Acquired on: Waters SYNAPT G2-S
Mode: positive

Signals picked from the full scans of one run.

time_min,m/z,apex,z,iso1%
8.87,332.358,4.7e2,-,-
8.87,224.124,3.6e2,-,-
8.87,429.246,3.5e2,-,-
8.87,711.235,2.4e2,-,-
8.87,282.049,1.9e2,-,-
8.87,381.082,1.5e2,-,-
8.87,197.109,1.5e2,-,-
8.90,321.132,4.8e2,-,-
8.90,246.232,4.4e2,-,-
8.90,837.266,1.9e2,-,-
8.90,430.094,1.8e2,-,-
8.93,453.218,4.5e2,-,-
8.93,166.081,2.6e2,-,-
8.96,753.268,2.8e2,-,-
8.96,364.324,2.7e2,-,-
8.96,211.104,2.1e2,-,-
8.96,515.249,1.4e2,-,-
9.00,731.158,5.3e2,-,-
9.00,335.344,4.7e2,-,-
9.00,516.557,2.3e2,-,-
9.00,286.311,2.1e2,-,-
9.05,1055.347,5.5e2,1,93
9.05,135.038,3.4e2,-,-
9.05,124.081,2.6e2,-,-
9.08,710.225,4.2e2,-,-
9.08,231.248,2.5e2,-,-
9.08,696.464,2.0e2,-,-
9.12,269.184,5.0e2,-,-
9.12,688.223,3.7e2,-,-
9.12,818.388,3.0e2,-,-
9.12,612.195,3.0e2,-,-
9.12,732.164,2.9e2,-,-
9.12,270.314,2.7e2,-,-
9.15,819.395,2.9e2,-,-
9.18,111.085,4.4e2,-,-
9.18,453.220,3.9e2,-,-
9.18,541.276,3.4e2,-,-
9.18,259.279,2.6e2,-,-
9.18,1129.380,2.0e2,-,-
9.23,612.204,4.4e2,-,-
